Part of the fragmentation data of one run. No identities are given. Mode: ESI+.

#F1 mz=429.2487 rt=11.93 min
98.9842 (100), 133.0759 (4), 149.0451 (6), 206.0721 (3), 208.9529 (20), 233.0838 (4), 341.0182 (7), 359.0280 (11)

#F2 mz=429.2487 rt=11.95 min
208.8734 (10), 318.8667 (100), 341.0406 (11), 383.3099 (5), 411.2989 (14), 412.3210 (4)

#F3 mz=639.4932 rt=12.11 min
210.1118 (6), 292.1967 (22), 293.2636 (7), 294.2215 (18), 295.2314 (6), 308.2090 (6), 320.2072 (82), 321.2157 (13), 324.2590 (6), 325.2331 (5), 328.1473 (9), 341.2177 (5), 342.2266 (13), 375.1712 (6), 393.2911 (6), 407.9304 (6), 454.3718 (5), 466.6797 (6), 471.3483 (5), 477.5529 (6), 489.3159 (8), 542.6137 (4), 551.2820 (5), 554.2341 (7), 563.4710 (7), 565.3378 (5), 575.4382 (5), 583.3267 (12), 585.1054 (5), 595.2068 (9), 597.7579 (6), 603.4863 (5), 607.4286 (13), 621.5676 (100), 622.4510 (6), 630.6492 (29)

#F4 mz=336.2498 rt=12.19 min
150.0994 (6), 194.1181 (7), 206.1679 (3), 208.1654 (20), 219.0930 (6), 220.0515 (100), 221.1765 (3), 318.2867 (52)

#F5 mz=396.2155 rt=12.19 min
133.0283 (3), 147.0801 (4), 193.0645 (36), 233.0594 (7), 249.0914 (4), 259.0749 (8), 277.0854 (100), 318.2098 (22), 336.2205 (9), 378.2312 (10)

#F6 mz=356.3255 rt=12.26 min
83.1041 (5), 119.0534 (14), 125.1008 (9), 130.0409 (7), 180.0226 (6), 216.1097 (21), 237.1956 (11), 249.9883 (7), 253.0464 (6), 255.1742 (24), 269.2046 (19), 280.1060 (11), 283.2910 (10), 284.3438 (25), 286.1107 (3), 292.1672 (15), 292.9620 (6), 294.0432 (16), 296.3528 (17), 301.9876 (9), 303.2590 (4), 310.3365 (15), 311.2218 (87), 318.2276 (61), 324.3041 (35), 338.2307 (100), 339.2135 (32)

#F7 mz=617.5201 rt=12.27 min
302.2325 (26), 320.2428 (100), 338.2528 (8), 581.4882 (70), 599.4993 (33)

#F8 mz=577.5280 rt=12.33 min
149.0881 (4), 191.9473 (6), 220.1422 (4), 239.1586 (13), 247.1667 (6), 263.3000 (4), 265.2883 (21), 266.1830 (4), 279.1842 (4), 280.2154 (17), 281.1109 (10), 282.1442 (8), 296.2704 (8), 297.2086 (13), 298.1260 (14), 341.3241 (4), 362.3982 (6), 406.3703 (5), 433.2316 (3), 448.4074 (4), 449.4530 (4), 467.1753 (30), 503.4097 (4), 504.3185 (9), 506.3669 (9), 517.4589 (5), 519.4103 (6), 541.9114 (4), 542.5476 (9), 545.4886 (10), 559.4496 (100), 560.4528 (64), 568.8226 (4)

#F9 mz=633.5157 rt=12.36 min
170.0109 (3), 318.2097 (100), 334.2049 (14), 336.2198 (42), 352.2145 (8)

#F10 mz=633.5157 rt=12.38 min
210.0635 (7), 237.1396 (3), 265.2479 (4), 267.2206 (3), 293.2994 (10), 318.1362 (79), 334.1915 (26), 336.1627 (100), 349.4166 (5), 352.1763 (26), 491.3633 (6), 615.4847 (94), 616.5145 (9), 631.4576 (95)

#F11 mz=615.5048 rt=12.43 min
318.2191 (6), 358.1036 (8), 359.1762 (4), 406.4521 (3), 445.5413 (3), 459.4821 (16), 505.2557 (3), 509.1015 (5), 510.2697 (13), 525.3170 (4), 527.2234 (5), 528.2852 (17), 541.3662 (5), 555.4044 (3), 569.2316 (5), 570.9705 (7), 597.4760 (100), 598.6481 (5)

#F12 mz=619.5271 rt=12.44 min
302.2331 (4), 303.2346 (8), 304.2302 (22), 320.2434 (14), 321.2452 (40), 322.2411 (99), 340.2532 (5), 583.4888 (100), 601.4998 (46)

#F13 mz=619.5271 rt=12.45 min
320.2816 (3), 321.1846 (3), 559.5228 (3), 583.4690 (100), 601.5845 (96), 602.4486 (7)

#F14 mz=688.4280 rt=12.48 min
228.0825 (5), 262.0258 (6), 263.1394 (28), 264.1603 (18), 295.0718 (4), 296.1122 (4), 313.2806 (7), 320.1734 (100), 321.1427 (12), 322.1518 (9), 336.2686 (7), 337.2144 (7), 343.9952 (5), 374.7101 (4), 377.0858 (9), 379.2085 (8), 380.3193 (7), 391.2781 (5), 406.4871 (5), 428.9355 (5), 430.3302 (4), 437.3505 (12), 482.4176 (7), 496.4048 (5), 571.2799 (5), 583.1175 (6), 587.5372 (5), 601.3403 (11), 612.4832 (5), 629.3402 (22), 641.6131 (6), 644.4756 (4), 652.5466 (9), 653.4706 (5), 670.4489 (48), 671.5024 (36)

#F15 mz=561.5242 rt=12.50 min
280.2771 (6), 281.3318 (8), 282.1531 (9), 318.2672 (4), 417.3782 (8), 418.3694 (10), 431.4421 (4), 432.4378 (8), 446.4839 (5), 503.3503 (3), 509.5286 (4), 525.6577 (6), 526.5221 (49), 527.5166 (8), 543.5110 (30), 544.4819 (100), 545.1824 (5)

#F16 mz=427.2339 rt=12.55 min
111.0076 (5), 128.9982 (20), 269.1356 (100), 287.2016 (23), 342.2495 (5), 409.3103 (15)

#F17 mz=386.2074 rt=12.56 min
174.1896 (4), 179.9453 (5), 217.1154 (4), 225.1175 (4), 296.2906 (3), 313.3164 (29), 314.1791 (100), 317.6973 (4), 341.1267 (3), 367.2910 (12), 368.2583 (54), 369.1076 (24)

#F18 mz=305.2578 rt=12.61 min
95.0758 (5), 137.0120 (9), 143.1563 (5), 149.1837 (14), 161.1889 (5), 170.1757 (7), 177.2085 (3), 178.0955 (7), 185.1814 (5), 204.1461 (6), 206.1328 (14), 207.1533 (9), 212.2231 (17), 222.1102 (11), 231.1653 (6), 235.2457 (4), 247.2128 (4), 263.0157 (16), 269.2985 (7), 287.2851 (30), 288.0975 (100), 302.0341 (7)

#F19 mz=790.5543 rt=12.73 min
197.0241 (3), 375.2734 (6), 378.1069 (16), 438.0713 (3), 450.0411 (4), 463.4231 (6), 465.2130 (7), 472.6664 (4), 486.1956 (4), 506.1780 (5), 524.0356 (5), 550.8340 (5), 572.3466 (3), 603.6199 (6), 605.6426 (100), 645.3741 (5), 649.3955 (28), 692.6368 (4), 703.7078 (4), 707.6292 (10), 721.6672 (9), 727.3601 (5), 746.0582 (8), 747.6216 (27), 752.4698 (5), 770.4189 (8), 772.6682 (25), 773.7263 (10), 785.2881 (3)

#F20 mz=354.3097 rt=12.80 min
103.1426 (47), 171.2198 (16), 175.0889 (69), 191.2176 (11), 200.0949 (5), 204.1041 (10), 214.0294 (3), 215.1302 (7), 225.1242 (8), 226.1809 (7), 231.2287 (5), 264.1837 (5), 267.1053 (15), 272.2849 (8), 294.1913 (5), 296.2832 (32), 298.2153 (3), 309.3660 (16), 318.3034 (100), 322.1324 (12), 336.3290 (30), 337.2236 (22), 345.8729 (7)

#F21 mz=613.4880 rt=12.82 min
121.9748 (9), 336.1707 (11), 395.7701 (13), 509.2845 (38), 527.5344 (18), 530.3327 (15), 555.3701 (21), 580.1153 (24), 582.1709 (21), 585.3962 (41), 595.2673 (100), 596.5466 (20), 600.1261 (40)

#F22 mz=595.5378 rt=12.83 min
108.0447 (4), 146.0733 (7), 184.0732 (100), 194.1151 (20), 220.1312 (9), 283.0161 (4), 313.2706 (3), 378.2303 (12), 396.2418 (8), 415.2191 (4), 515.2128 (6), 577.5215 (20)

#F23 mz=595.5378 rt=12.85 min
194.0420 (9), 208.0907 (4), 220.2133 (8), 236.0793 (8), 265.1263 (4), 267.0005 (9), 283.0462 (32), 297.2710 (11), 312.3073 (5), 318.1788 (8), 320.3863 (9), 328.1957 (9), 332.3609 (5), 339.2901 (5), 360.1237 (4), 370.0174 (4), 371.2339 (10), 373.2256 (5), 386.2559 (5), 396.3622 (12), 415.2480 (40), 439.3036 (9), 441.2856 (5), 450.2075 (4), 468.3480 (4), 490.2709 (9), 502.2385 (12), 508.4104 (19), 515.2443 (14), 519.5157 (5), 537.5720 (11), 559.3129 (11), 563.4763 (5), 576.6772 (50), 577.5195 (100), 578.2617 (11)

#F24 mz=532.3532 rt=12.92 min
319.1090 (4), 375.1716 (100), 431.2342 (83), 487.2969 (29), 532.3541 (5)

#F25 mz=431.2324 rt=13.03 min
98.9841 (44), 208.9529 (9), 210.9496 (4), 223.0991 (5), 233.0839 (7), 263.0464 (10), 319.1089 (52), 375.1713 (100)

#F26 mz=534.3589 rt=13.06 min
236.1248 (5), 320.1137 (4), 320.2545 (4), 375.1720 (19), 376.1745 (77), 377.1775 (99), 431.2241 (3), 432.2374 (50), 433.2406 (100), 488.3025 (7), 489.3025 (44)

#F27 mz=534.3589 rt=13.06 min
432.2195 (8), 433.2237 (19), 488.3845 (22), 489.2849 (100)

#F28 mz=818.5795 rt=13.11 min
175.1620 (7), 203.0906 (12), 233.0810 (13), 261.1049 (9), 291.1591 (11), 319.2272 (10), 349.2765 (8), 377.1632 (6), 407.2465 (13), 435.3737 (3), 465.4123 (10), 483.5908 (3), 523.5015 (3), 633.6432 (4), 800.4114 (8), 801.5520 (100)

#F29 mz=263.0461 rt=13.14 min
81.1059 (4), 95.1130 (6), 121.1432 (7), 123.1023 (8), 135.0908 (4), 137.1228 (4), 149.1738 (11), 151.1278 (5), 161.1608 (4), 163.0970 (10), 165.1577 (8), 189.1619 (8), 245.1956 (100)

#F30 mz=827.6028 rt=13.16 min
99.8920 (5), 117.9044 (5), 238.8347 (5), 263.0386 (6), 272.1122 (4), 286.2850 (5), 319.2745 (6), 341.2559 (74), 375.1593 (9), 509.2755 (21), 531.2596 (50), 532.2639 (100), 543.0501 (5), 545.4265 (5), 656.5920 (5)

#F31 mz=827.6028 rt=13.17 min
222.9729 (3), 319.2505 (4), 341.1670 (72), 341.7780 (4), 509.2245 (10), 531.3290 (38), 532.3169 (100), 642.5734 (5), 677.6042 (3), 684.3789 (3), 695.4840 (3), 729.5471 (3), 749.6166 (3), 809.7480 (16), 810.6765 (24)

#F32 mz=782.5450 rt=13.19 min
263.1182 (20), 274.8781 (10), 294.8838 (10), 296.2247 (83), 297.0098 (37), 306.2711 (11), 375.2157 (100), 420.3880 (19), 431.4373 (17), 436.4015 (31), 455.1127 (18), 487.2903 (42), 489.0509 (23), 490.3164 (24), 502.4705 (24), 505.3742 (18), 516.3007 (36), 522.3832 (37), 528.4446 (25), 591.1287 (23), 593.4672 (28), 599.6975 (30), 617.1854 (12), 641.4962 (37), 677.4819 (27), 695.5126 (16), 700.3839 (15), 722.4403 (35), 723.7559 (57), 731.3730 (27), 737.5841 (14), 738.3953 (54), 739.6156 (34), 746.6193 (54), 748.7220 (56), 764.4124 (88)

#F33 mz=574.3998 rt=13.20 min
197.1938 (7), 209.1017 (8), 279.0640 (10), 291.2106 (10), 329.2742 (10), 334.1624 (11), 350.4040 (9), 353.3590 (8), 362.2573 (8), 366.3170 (10), 389.3058 (54), 411.1769 (10), 431.2380 (15), 433.3257 (12), 439.3647 (12), 440.4205 (10), 448.4008 (10), 459.2162 (7), 468.1987 (9), 475.0562 (17), 476.3483 (12), 487.3103 (100), 490.4325 (14), 511.5822 (15), 515.0292 (10), 516.4501 (18), 518.6276 (9), 521.3897 (14), 528.7924 (7), 529.4885 (69), 530.8737 (13), 537.2150 (11), 539.4445 (14), 556.1151 (68), 557.3464 (31), 565.2917 (19)

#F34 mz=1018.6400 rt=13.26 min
224.1845 (4), 318.1793 (5), 432.3390 (6), 438.9039 (3), 456.1058 (5), 500.2766 (3), 531.3467 (69), 532.2363 (100), 533.5565 (3), 534.5745 (4), 564.2841 (4), 699.0864 (4), 717.4742 (5), 721.3083 (9), 740.4467 (5), 846.3986 (4), 859.4606 (3), 931.6976 (5), 947.6316 (5), 959.5354 (4), 960.7024 (6), 963.8906 (7), 972.4597 (4), 982.7355 (3), 996.2328 (4), 1000.4644 (19), 1001.6228 (18)

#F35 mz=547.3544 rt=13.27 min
235.0362 (5), 266.1707 (7), 421.2358 (3), 449.2209 (3), 475.3237 (10), 484.6866 (5), 487.3345 (25), 488.3746 (17), 503.0472 (10), 504.1497 (3), 529.3489 (24), 530.3229 (33), 538.4681 (100)

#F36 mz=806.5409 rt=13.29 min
320.2771 (3), 444.3908 (3), 532.2673 (3), 623.2207 (3), 647.3122 (4), 665.3749 (6), 668.5999 (3), 719.7201 (8), 758.5524 (4), 774.3674 (4), 788.5082 (100), 789.3469 (9)

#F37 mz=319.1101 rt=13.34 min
263.0465 (100), 319.1092 (63)

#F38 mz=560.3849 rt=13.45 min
240.0106 (7), 259.1099 (9), 265.1248 (8), 266.0749 (100), 275.0660 (15), 281.2715 (10), 282.2591 (9), 318.3635 (7), 330.1945 (11), 361.2704 (6), 376.1486 (7), 387.1931 (7), 418.1336 (13), 427.3945 (7), 431.4986 (18), 432.3012 (9), 463.4269 (10), 472.4748 (7), 487.2991 (9), 488.4241 (59), 495.2262 (8), 498.2935 (22), 500.0396 (6), 502.2773 (12), 505.3102 (18), 508.6096 (9), 514.4644 (13), 515.5640 (29), 516.4992 (48), 517.1358 (10), 518.4990 (12), 525.4510 (35), 526.5363 (23), 543.4863 (81), 544.6516 (17), 553.1211 (20)

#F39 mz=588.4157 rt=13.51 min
213.1699 (4), 243.1429 (3), 276.0111 (4), 292.3261 (4), 387.3523 (5), 395.4142 (4), 428.3677 (5), 447.1626 (8), 449.2718 (4), 461.7170 (3), 474.3097 (4), 487.3938 (10), 488.3668 (7), 493.3340 (4), 498.5335 (7), 504.3947 (5), 507.2253 (4), 517.3641 (3), 525.3458 (5), 529.3148 (4), 530.4435 (6), 531.2324 (4), 535.3892 (4), 542.2709 (3), 543.2299 (15), 544.2505 (4), 547.2006 (13), 553.1705 (33), 560.4766 (5), 569.6934 (22), 570.5740 (100), 571.5006 (30), 572.5709 (8), 576.1439 (7), 576.7444 (7), 579.5399 (3)

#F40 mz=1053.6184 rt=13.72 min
212.9250 (5), 232.9860 (6), 349.2462 (9), 454.3459 (14), 532.5233 (16), 545.4039 (100), 565.3821 (17), 585.4136 (12), 646.2661 (14), 650.6240 (12), 665.2293 (5), 833.7833 (26), 871.8641 (6), 879.5967 (17), 915.3085 (21), 918.7067 (7), 926.6609 (9), 951.4739 (15), 965.3889 (26), 967.3112 (7), 1015.8949 (16), 1026.2529 (8), 1035.4600 (22), 1036.6720 (33)

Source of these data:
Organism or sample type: Mus musculus
Acquired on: LTQ Orbitrap Velos
Preparation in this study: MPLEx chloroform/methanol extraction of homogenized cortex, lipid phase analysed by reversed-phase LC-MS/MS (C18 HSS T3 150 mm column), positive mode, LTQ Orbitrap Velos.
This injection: material: brain cortex; method: LC-MS/MS lipidomics, positive mode, C18 150 mm; strain: C57BL/6J; time: 6 days; extract: MPLEx chloroform/methanol, lipid phase; treatment: West Nile virus E218A mutant
Data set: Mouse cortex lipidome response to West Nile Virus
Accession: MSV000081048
